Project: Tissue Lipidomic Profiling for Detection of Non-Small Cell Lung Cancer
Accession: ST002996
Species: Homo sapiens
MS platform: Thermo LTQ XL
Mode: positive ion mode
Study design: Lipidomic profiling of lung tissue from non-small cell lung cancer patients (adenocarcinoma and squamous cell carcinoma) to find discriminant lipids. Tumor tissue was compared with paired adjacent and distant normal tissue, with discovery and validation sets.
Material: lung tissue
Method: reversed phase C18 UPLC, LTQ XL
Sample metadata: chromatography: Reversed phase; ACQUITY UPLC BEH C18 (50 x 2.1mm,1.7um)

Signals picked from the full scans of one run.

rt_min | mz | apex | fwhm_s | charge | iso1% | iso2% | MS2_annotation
8.82 | 700.526 | 4.1e7 | 13 | 1 | 47 | 12 | C39H75NO7P+
8.88 | 760.654 | 1.3e7 | 30 | 1 | 40 | - |
8.88 | 760.640 | 7.7e6 | 30 | - | - | - |
8.88 | 760.490 | 4.6e6 | 16 | - | - | - |
8.88 | 564.535 | 3.0e6 | 26 | 1 | 42 | - |
8.90 | 760.582 | 2.0e9 | 30 | 1 | 46 | 13 | PC 34:1, C42H82NO8P [M+H]+
8.93 | 760.525 | 8.9e6 | 13 | - | - | - |
8.96 | 792.551 | 2.8e7 | 15 | 1 | 49 | - | C45H79NO8P+
8.99 | 810.598 | 7.2e8 | 18 | 1 | 52 | - | PC 38:4, C46H84NO8P [M+H]+
8.99 | 836.613 | 3.7e7 | 23 | 1 | 51 | 17 |
8.99 | 757.621 | 2.1e7 | 15 | 1 | 45 | 13 |
9.01 | 102.128 | 9.8e7 | 30 | - | - | - |
9.01 | 634.539 | 4.9e6 | 20 | 1 | 53 | 11 |
9.04 | 783.635 | 1.1e7 | 21 | 1 | 50 | 17 |
9.18 | 102.128 | 1.2e8 | 10 | - | - | - |
9.18 | 809.650 | 1.5e7 | 38 | 1 | 37 | - |
9.18 | 782.604 | 3.6e6 | 21 | 1 | 35 | - |
9.21 | 116.143 | 2.0e7 | 25 | - | - | - |
9.24 | 537.534 | 5.1e6 | 89 | 1 | 44 | - |
9.35 | 840.572 | 2.4e7 | 35 | 1 | 50 | 15 |
9.35 | 808.580 | 3.6e6 | 36 | 1 | 49 | - |
9.40 | 786.598 | 1.3e9 | 31 | 1 | 49 | 13 | PC 36:2, C44H84NO8P [M+H]+
9.43 | 786.658 | 4.8e6 | 25 | 1 | 58 | - |
9.48 | 738.542 | 2.6e7 | 35 | 1 | 45 | 12 |
9.57 | 718.537 | 8.9e7 | 28 | 1 | 42 | 11 | C39H77NO8P+
9.57 | 540.534 | 4.8e6 | 26 | 1 | 37 | 9 |
9.62 | 658.539 | 3.0e6 | 26 | 1 | 51 | - |
9.65 | 768.552 | 2.7e8 | 26 | 1 | 47 | 13 |
9.65 | 820.618 | 7.8e6 | 45 | 1 | 52 | - |
9.68 | 794.566 | 1.5e7 | 26 | 1 | 47 | - |
9.70 | 733.620 | 1.5e7 | 18 | 1 | 55 | 15 |
9.70 | 797.621 | 1.4e7 | 23 | 1 | 28 | 5 |
9.70 | 865.578 | 3.4e6 | 17 | 1 | 65 | 18 |
9.73 | 882.604 | 6.3e6 | 18 | 1 | 53 | 17 |
9.81 | 718.573 | 1.8e8 | 28 | 1 | 45 | - | PC O-32:1, C40H80NO7P [M+H]+
9.90 | 790.557 | 1.9e8 | 51 | 1 | 47 | 13 |
9.90 | 816.572 | 7.1e6 | 61 | - | - | - |
9.98 | 744.588 | 1.2e8 | 30 | 1 | 45 | - |
9.98 | 748.583 | 7.3e7 | 50 | 1 | 48 | 12 | PC 33:0, C41H82NO8P [M+H]+
9.98 | 776.557 | 5.0e7 | 28 | 1 | 54 | - |
9.98 | 794.603 | 4.5e7 | 30 | 1 | 51 | - |
9.98 | 745.621 | 5.9e6 | 31 | - | - | - |
9.98 | 817.576 | 3.6e6 | 55 | 1 | 26 | - |
10.01 | 684.202 | 2.1e7 | 26 | 1 | 62 | 47 |
10.06 | 812.613 | 1.9e8 | 30 | 1 | 50 | 14 | PC 38:3, C46H86NO8P [M+H]+
10.09 | 752.557 | 1.0e8 | 26 | 1 | 47 | - |
10.12 | 744.553 | 1.2e8 | 35 | 1 | 46 | 10 |
10.12 | 606.552 | 6.6e6 | 51 | 1 | 25 | - |
10.12 | 797.651 | 4.1e6 | 28 | 1 | 69 | 21 |
10.15 | 774.599 | 6.6e7 | 33 | 1 | 48 | 13 |
10.17 | 102.128 | 1.5e8 | 7 | - | - | - |
10.20 | 720.589 | 2.1e8 | 30 | 1 | 44 | 11 | PC O-32:0, C40H82NO7P [M+H]+
10.20 | 770.604 | 1.9e7 | 50 | 1 | 43 | - |
10.20 | 605.549 | 1.6e7 | 53 | - | - | - |
10.23 | 824.611 | 3.6e6 | 30 | 1 | 65 | - |
10.31 | 746.604 | 2.7e8 | 28 | 1 | 47 | 11 |
10.31 | 829.677 | 6.2e6 | 35 | 1 | 48 | - |
10.37 | 102.128 | 1.8e8 | 12 | - | - | - |
10.40 | 116.143 | 2.8e7 | 123 | - | - | - |
10.40 | 634.539 | 2.2e7 | 30 | 1 | 44 | - |
10.40 | 822.635 | 1.1e7 | 37 | 1 | 51 | - |
10.40 | 801.617 | 4.0e6 | 56 | - | - | - |
10.48 | 796.619 | 8.4e7 | 30 | 1 | 49 | 15 |
10.51 | 584.524 | 4.5e6 | 32 | 1 | 40 | 11 |
10.56 | 772.619 | 3.5e7 | 53 | 1 | 49 | - | PC O-36:2, C44H86NO7P [M+H]+
10.56 | 660.555 | 1.6e7 | 30 | 1 | 44 | 12 |
10.62 | 732.589 | 3.6e6 | 40 | 1 | 43 | - |
10.70 | 102.128 | 1.8e8 | 28 | - | - | - |
10.70 | 794.567 | 9.4e6 | 28 | 1 | 46 | - |
10.70 | 800.614 | 8.5e6 | 58 | - | - | - |
10.70 | 848.651 | 5.8e6 | 32 | 1 | 59 | 17 |
10.78 | 770.567 | 2.4e7 | 30 | 1 | 46 | 11 |
10.81 | 838.630 | 5.3e7 | 32 | 1 | 53 | 15 |
10.84 | 752.557 | 3.1e8 | 30 | 1 | 48 | 13 |
10.84 | 799.634 | 3.0e6 | 43 | - | - | - |
10.87 | 702.542 | 1.5e8 | 30 | 1 | 43 | 11 | C39H77NO7P+
10.87 | 778.572 | 2.9e7 | 32 | 1 | 50 | 15 |
10.95 | 636.555 | 1.9e7 | 33 | 1 | 44 | 11 |
10.95 | 732.553 | 4.7e6 | 30 | 1 | 44 | - |
10.95 | 774.627 | 3.1e6 | 43 | - | - | - |
10.98 | 610.539 | 3.9e7 | 32 | 1 | 43 | 10 |
11.03 | 728.557 | 4.1e7 | 43 | 1 | 43 | - | C41H79NO7P+
11.03 | 566.550 | 3.8e6 | 35 | - | - | - |
11.06 | 102.128 | 1.8e8 | 18 | 1 | 0 | - |
11.23 | 102.128 | 1.8e8 | 13 | - | - | - |
11.34 | 762.599 | 2.8e8 | 33 | 1 | 46 | 12 | PC 34:0, C42H84NO8P [M+H]+
11.34 | 730.566 | 4.8e6 | 47 | 1 | 23 | - |
11.34 | 184.073 | 4.5e6 | 45 | - | - | - |
11.39 | 759.636 | 7.5e7 | 35 | 1 | 46 | 12 | SM 38:1;O2, C43H87N2O6P [M+H]+
11.42 | 766.573 | 3.2e6 | 40 | 1 | 57 | - |
11.53 | 814.629 | 4.3e7 | 50 | 1 | 52 | 14 | PC 38:2, C46H88NO8P [M+H]+
11.53 | 788.690 | 5.0e6 | 32 | 1 | 55 | 12 |
11.53 | 788.675 | 4.6e6 | 15 | 1 | 52 | 13 |
11.56 | 788.614 | 8.0e8 | 32 | 1 | 48 | 14 | PC 36:1, C44H86NO8P [M+H]+
11.56 | 811.666 | 2.3e8 | 33 | 1 | 53 | 15 | SM 42:3;O2, C47H91N2O6P [M+H]+
11.56 | 796.583 | 2.8e7 | 15 | 1 | 52 | 14 | C45H83NO8P+
11.67 | 102.128 | 2.0e8 | 22 | - | - | - |
11.67 | 785.652 | 5.2e7 | 52 | 1 | 51 | 14 | SM 40:2;O2, C45H89N2O6P [M+H]+
11.84 | 837.683 | 3.1e6 | 42 | 1 | 51 | 14 |
12.06 | 840.645 | 4.1e6 | 60 | 1 | 52 | - |
12.06 | 776.615 | 3.6e6 | 49 | 1 | 48 | - |
12.20 | 102.128 | 2.2e8 | 34 | - | - | - |
12.23 | 565.566 | 7.9e6 | 70 | 1 | 39 | 8 |
12.34 | 772.584 | 5.2e6 | 44 | 1 | 49 | - |
12.37 | 102.128 | 2.1e8 | 13 | - | - | - |
12.37 | 746.569 | 1.0e8 | 34 | 1 | 45 | 12 |
12.51 | 102.128 | 2.1e8 | 5 | - | - | - |
12.57 | 824.651 | 5.7e6 | 37 | 1 | 43 | 11 |
12.57 | 761.651 | 3.1e6 | 34 | 1 | 47 | 15 |
12.57 | 774.655 | 3.1e6 | 18 | 1 | 25 | - |
12.68 | 844.605 | 5.8e6 | 53 | 1 | 51 | 17 |
12.71 | 799.667 | 2.2e7 | 42 | 1 | 52 | 15 | SM 41:2;O2, C46H91N2O6P [M+H]+
12.79 | 102.126 | 6.1e6 | 10 | - | - | - |
12.82 | 102.128 | 2.2e8 | 34 | - | - | - |
12.82 | 814.685 | 6.1e6 | 37 | 1 | 27 | 4 |
12.82 | 818.589 | 5.7e6 | 50 | 1 | 52 | 14 |
12.85 | 831.693 | 1.1e7 | 35 | 1 | 53 | 13 |
12.85 | 772.620 | 9.7e6 | 40 | 1 | 42 | - | PC O-36:2, C44H86NO7P [M+H]+
12.85 | 802.630 | 3.4e6 | 62 | 1 | 53 | - |
12.93 | 780.589 | 2.3e7 | 37 | 1 | 51 | - | C45H83NO7P+
12.93 | 773.652 | 8.2e6 | 37 | - | - | - |
13.01 | 758.221 | 9.7e6 | 32 | 1 | 70 | 55 |
13.18 | 748.620 | 1.8e7 | 38 | 1 | 49 | 12 | PC O-34:0, C42H86NO7P [M+H]+
13.32 | 850.667 | 4.3e6 | 52 | 1 | 56 | - |
13.35 | 591.495 | 6.8e6 | 37 | 1 | 38 | 9 |
13.37 | 102.128 | 2.2e8 | 7 | - | - | - |
13.37 | 551.502 | 1.5e7 | 37 | 1 | 36 | 8 |
13.43 | 586.540 | 1.7e7 | 38 | 1 | 39 | 9 | DG 32:0, C35H68O5 [M+NH4]+
13.46 | 774.634 | 1.5e7 | 42 | 1 | 50 | 13 | PC O-36:1, C44H88NO7P [M+H]+
13.49 | 824.651 | 6.6e6 | 20 | 1 | 51 | - |
13.51 | 662.571 | 1.5e8 | 17 | 1 | 46 | 11 | C41H76NO5+
13.51 | 667.526 | 2.5e7 | 35 | 1 | 45 | 11 |
13.51 | 683.500 | 9.1e6 | 35 | 1 | 46 | 15 |
13.51 | 645.544 | 5.3e6 | 25 | 1 | 48 | 10 |
13.51 | 782.602 | 5.3e6 | 43 | 1 | 40 | - |
13.54 | 617.510 | 6.7e6 | 32 | 1 | 44 | 10 |
13.54 | 341.304 | 6.6e6 | 20 | 1 | 24 | 3 |
13.54 | 313.273 | 6.5e6 | 27 | 1 | 20 | - |
13.54 | 130.159 | 6.4e6 | 202 | - | - | - | C8H20N+
13.54 | 577.518 | 6.0e6 | 20 | 1 | 42 | 9 |
13.54 | 688.586 | 4.4e6 | 17 | 1 | 55 | - |
13.57 | 102.128 | 2.4e8 | 13 | - | - | - |
13.57 | 612.555 | 5.6e7 | 17 | 1 | 42 | 10 | DG 34:1, C37H70O5 [M+NH4]+
13.60 | 339.289 | 5.3e6 | 18 | 1 | 22 | - |
13.62 | 876.682 | 1.2e7 | 15 | 1 | 55 | 18 |
13.62 | 806.604 | 3.9e6 | 18 | 1 | 49 | - |
13.65 | 643.526 | 5.5e6 | 8 | 1 | 45 | - |
13.65 | 800.650 | 5.3e6 | 25 | 1 | 51 | 10 |
13.65 | 603.533 | 3.4e6 | 20 | 1 | 45 | - |
13.68 | 638.570 | 4.7e7 | 20 | 1 | 43 | 10 | DG 36:2, C39H72O5 [M+NH4]+
13.68 | 826.665 | 7.0e6 | 18 | 1 | 53 | 13 |
13.71 | 102.128 | 2.4e8 | 22 | - | - | - |
13.71 | 730.573 | 5.9e7 | 12 | 1 | 45 | 12 | C41H81NO7P+
13.71 | 780.589 | 1.8e7 | 23 | - | - | - | C45H83NO7P+
13.71 | 835.664 | 1.1e7 | 30 | 1 | 53 | - |
13.82 | 852.680 | 7.4e6 | 20 | 1 | 48 | 15 |
13.82 | 756.588 | 5.5e6 | 25 | 1 | 49 | 17 |
13.87 | 813.682 | 8.8e8 | 23 | 1 | 53 | 15 | SM 42:2;O2, C47H93N2O6P [M+H]+
13.87 | 184.073 | 6.8e6 | 21 | 1 | 5 | - |
13.90 | 972.732 | 4.8e6 | 15 | 1 | 56 | 18 |
13.90 | 813.745 | 4.6e6 | 21 | 1 | 51 | 13 |
13.93 | 816.645 | 1.8e7 | 18 | 1 | 49 | 14 | PC 38:1, C46H90NO8P [M+H]+
13.93 | 790.629 | 1.2e7 | 18 | 1 | 47 | 13 | PC 36:0, C44H88NO8P [M+H]+
13.96 | 787.667 | 2.4e8 | 15 | 1 | 50 | 13 |
13.96 | 839.697 | 2.5e7 | 12 | 1 | 53 | 15 | SM 44:3;O2, C49H95N2O6P [M+H]+
13.96 | 842.661 | 6.8e6 | 20 | 1 | 53 | 16 |
13.98 | 628.601 | 1.0e7 | 15 | 1 | 53 | 13 |
14.01 | 647.457 | 6.1e7 | 12 | 1 | 48 | 12 |
14.01 | 646.612 | 3.6e7 | 13 | 1 | 49 | - |
14.04 | 664.586 | 1.3e7 | 13 | 1 | 45 | 11 |
14.04 | 620.596 | 1.3e7 | 13 | 1 | 45 | 10 |
14.04 | 868.676 | 4.5e6 | 13 | 1 | 62 | 18 |
14.04 | 602.586 | 4.3e6 | 13 | 1 | 44 | 9 |
14.12 | 800.615 | 4.7e6 | 17 | 1 | 42 | - |
14.15 | 810.681 | 8.8e6 | 15 | 1 | 51 | 13 | HexCer 42:2;O2, C48H91NO8 [M+H]+
14.15 | 774.599 | 5.8e6 | 13 | 1 | 45 | 15 |
14.20 | 816.699 | 3.4e7 | 13 | 1 | 27 | 5 |
14.20 | 593.597 | 6.9e6 | 30 | 1 | 40 | 9 |
14.23 | 690.602 | 6.9e6 | 13 | 1 | 50 | 12 |
14.23 | 872.636 | 5.6e6 | 18 | 1 | 54 | 16 |
14.26 | 102.128 | 2.7e8 | 26 | - | - | - |
14.26 | 827.698 | 2.5e7 | 17 | 1 | 49 | 12 |
14.26 | 846.620 | 1.8e7 | 17 | 1 | 55 | 16 | PS 40:1, C46H88NO10P [M+H]+
14.29 | 832.239 | 1.4e7 | 10 | 1 | 78 | 68 |
14.31 | 801.683 | 6.9e7 | 12 | 1 | 49 | 12 |
14.34 | 878.698 | 2.4e7 | 12 | 1 | 58 | 18 | PC O-44:5, C52H96NO7P [M+H]+
14.34 | 776.651 | 3.1e6 | 10 | 1 | 46 | 19 |
14.37 | 852.682 | 1.3e7 | 10 | 1 | 53 | - |
14.37 | 634.612 | 8.0e6 | 15 | 1 | 45 | 10 |
14.37 | 828.682 | 6.7e6 | 15 | 1 | 65 | 18 |
14.37 | 904.714 | 3.3e6 | 17 | 1 | 60 | - |
14.40 | 614.571 | 4.9e7 | 10 | 1 | 40 | 8 | DG 34:0, C37H72O5 [M+NH4]+
14.40 | 579.534 | 4.7e7 | 10 | 1 | 39 | 8 |
14.40 | 619.526 | 1.1e7 | 10 | 1 | 43 | 9 |
14.40 | 537.535 | 6.9e6 | 46 | 1 | 39 | 9 |
14.40 | 635.500 | 4.4e6 | 10 | 1 | 41 | 14 |
14.40 | 834.636 | 4.2e6 | 10 | 1 | 41 | - |
14.40 | 313.273 | 3.7e6 | 10 | 1 | 21 | - |
14.40 | 638.655 | 3.0e6 | 50 | 1 | 45 | 13 |
14.42 | 640.586 | 6.7e7 | 10 | 1 | 44 | 10 | DG 36:1, C39H74O5 [M+NH4]+
